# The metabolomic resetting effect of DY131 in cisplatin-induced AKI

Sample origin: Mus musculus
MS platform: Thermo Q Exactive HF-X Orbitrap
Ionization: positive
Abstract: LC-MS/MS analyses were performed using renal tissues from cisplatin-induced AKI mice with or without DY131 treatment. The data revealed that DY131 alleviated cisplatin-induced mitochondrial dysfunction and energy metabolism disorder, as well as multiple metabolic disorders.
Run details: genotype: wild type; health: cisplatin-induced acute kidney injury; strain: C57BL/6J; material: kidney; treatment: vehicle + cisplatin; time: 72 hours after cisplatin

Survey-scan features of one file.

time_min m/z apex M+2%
7.97 483.0 3.4e4 -
7.97 296.0 2.5e4 -
7.97 254.1 1.4e4 -
7.97 400.1 1.2e4 -
7.98 305.1 1.4e5 -
7.98 281.0 3.7e4 -
7.98 501.1 2.0e4 -
7.98 317.0 2.0e4 -
8.00 288.3 2.1e5 -
8.00 242.0 1.8e5 -
8.00 478.1 8.8e4 -
8.00 159.1 7.0e4 -
8.00 337.1 5.1e4 -
8.00 450.0 4.2e4 -
8.00 653.1 3.6e4 -
8.00 373.9 2.5e4 -
8.02 291.1 3.5e5 -
8.02 253.1 7.7e4 -
8.02 304.1 7.1e4 -
8.02 80.0 3.8e4 -
8.02 482.2 2.4e4 -
8.03 484.1 5.9e4 -
8.03 177.1 3.0e4 -
8.03 219.1 2.9e4 -
8.05 387.1 2.5e5 -
8.05 155.0 1.7e5 -
8.05 159.1 1.2e5 -
8.05 381.1 2.4e4 -
8.05 318.2 1.9e4 -
8.05 423.0 1.8e4 -
8.05 179.1 1.7e4 -
8.05 242.2 1.4e4 -
8.06 364.1 2.2e5 -
8.06 84.0 1.8e5 -
8.06 260.1 1.8e5 -
8.06 346.1 1.6e5 -
8.06 299.1 1.4e5 -
8.06 367.0 7.9e4 -
8.06 327.1 6.6e4 -
8.06 168.1 6.0e4 -
8.06 377.1 4.6e4 -
8.06 183.1 4.3e4 -
8.06 117.1 2.6e4 -
8.06 494.2 2.3e4 -
8.06 546.0 2.2e4 -
8.06 210.2 1.8e4 -
8.06 319.1 1.6e4 -
8.08 164.0 1.6e5 -
8.08 424.1 9.8e4 -
8.08 220.0 6.8e4 -
8.08 256.3 6.7e4 -
8.08 209.2 4.5e4 -
8.08 487.1 2.0e4 -
8.08 325.2 1.6e4 -
8.08 131.1 1.6e4 -
8.09 249.1 1.4e5 -
8.09 470.2 2.7e4 -
8.09 340.1 2.1e4 -
8.11 334.1 1.3e5 -
8.11 290.1 6.2e4 -
8.11 236.0 4.7e4 -
8.13 305.1 1.4e5 -
8.13 335.1 1.2e5 -
8.13 362.1 9.1e4 -
8.13 321.1 8.4e4 -
8.13 256.3 5.1e4 -
8.13 444.0 3.3e4 -
8.13 354.2 2.9e4 -
8.13 445.1 2.6e4 -
8.13 303.0 2.2e4 -
8.14 263.1 1.9e5 -
8.14 320.1 5.8e4 -
8.14 377.2 4.9e4 -
8.14 628.1 3.8e4 -
8.14 856.1 2.2e4 -
8.14 469.1 1.2e4 -
8.16 292.1 3.5e5 -
8.16 218.1 1.3e4 -
8.17 236.1 4.3e4 -
8.17 228.2 4.2e4 -
8.17 339.1 2.4e4 -
8.17 317.0 1.7e4 -
8.19 447.1 3.8e4 -
8.19 322.2 1.8e4 -
8.20 405.2 2.8e5 -
8.20 306.1 2.9e4 -
8.20 193.0 2.2e4 -
8.22 425.0 1.4e5 -
8.22 443.0 6.9e4 -
8.22 238.0 3.9e4 -
8.23 370.1 3.0e5 -
8.23 86.1 1.8e5 -
8.23 212.2 5.6e4 -
8.23 221.0 4.2e4 -
8.25 240.1 2.3e5 -
8.25 399.1 1.9e5 -
8.25 276.2 1.4e5 -
8.25 256.3 8.6e4 -
8.25 198.1 7.5e4 -
8.27 108.1 8.2e4 -
8.28 183.4 3.6e5 -
8.28 304.1 3.6e5 -
8.28 184.8 3.4e5 -
8.28 166.0 3.1e5 -
8.28 389.1 1.5e5 -
8.30 99.0 3.0e5 -
8.30 140.0 1.7e5 -
8.30 225.2 8.8e4 -
8.30 219.0 5.7e4 -
8.30 441.0 4.6e4 -
8.31 427.1 2.2e5 -
8.31 235.1 1.3e5 -
8.33 139.1 6.9e4 -
8.33 155.1 4.2e4 -
8.36 405.0 2.5e5 -
8.36 224.1 6.2e4 -
8.36 228.2 5.2e4 -
8.37 378.0 3.3e5 -
8.37 110.1 1.8e5 -
8.37 238.1 1.5e5 -
8.37 340.0 1.1e5 -
8.37 312.0 9.0e4 -
8.37 255.1 7.0e4 -
8.37 102.1 5.9e4 -
8.39 318.2 7.2e4 -
8.39 284.2 4.4e4 -
8.40 139.1 5.9e4 -
8.40 395.1 5.2e4 -
8.40 85.1 4.4e4 -
8.40 273.1 4.3e4 -
8.42 305.2 3.9e4 -
8.42 272.0 3.7e4 -
8.42 536.2 2.3e4 -
8.44 74.1 4.1e4 -
8.44 173.1 2.9e4 -
8.45 288.3 1.8e5 -
8.45 550.0 1.7e5 -
8.45 508.0 6.7e4 -
8.45 527.1 5.2e4 -
8.45 160.1 3.5e4 -
8.45 210.1 1.8e4 -
8.47 256.1 1.8e5 -
8.47 428.0 6.0e4 -
8.47 322.2 2.2e4 -
8.47 119.1 2.1e4 -
8.48 254.0 1.2e5 -
8.48 209.2 6.0e4 -
8.48 414.2 3.3e4 -
8.48 708.3 3.2e4 -
8.50 222.1 1.7e5 -
8.50 165.0 1.7e5 -
8.50 425.0 6.4e4 -
8.50 259.1 4.2e4 -
8.50 191.1 2.5e4 -
8.50 323.2 2.3e4 -
8.50 189.1 1.2e4 -
8.51 252.1 6.1e4 -
8.51 167.1 3.4e4 -
8.51 150.1 2.7e4 -
8.51 177.1 2.5e4 -
8.51 278.1 1.8e4 -
8.53 345.1 1.9e5 -
8.53 223.1 1.1e5 -
8.53 143.1 8.6e4 -
8.53 200.1 3.8e4 -
8.53 326.2 2.6e4 -
8.53 294.2 1.4e4 -
8.55 556.1 7.2e4 -
8.55 379.0 5.9e4 -
8.55 145.1 2.5e4 -
8.56 464.1 2.0e5 -
8.56 161.1 1.3e4 -
8.58 165.0 1.6e5 -
8.58 312.2 1.6e4 -
8.58 306.1 1.5e4 -
8.58 215.1 1.3e4 -
8.59 458.0 4.6e4 -
8.59 391.1 4.0e4 -
8.59 412.1 2.7e4 -
8.61 394.1 1.6e5 -
8.61 566.0 9.9e4 -
8.61 199.0 3.2e4 -
8.61 151.1 2.3e4 -
8.61 255.1 2.1e4 -
8.61 373.9 2.0e4 -
8.61 477.1 1.9e4 -
8.61 179.1 1.6e4 -
8.62 363.1 3.9e5 -
8.62 461.1 6.7e4 -
8.62 479.1 3.2e4 -
8.62 361.1 2.2e4 -
8.62 328.7 2.1e4 -
8.66 178.1 1.6e4 -
8.66 183.1 1.5e4 -
8.69 133.1 1.8e5 -
8.69 285.1 9.6e4 -
8.69 115.1 4.4e4 -
8.69 263.0 1.8e4 -
8.69 242.2 1.4e4 -
8.70 375.2 2.5e5 -
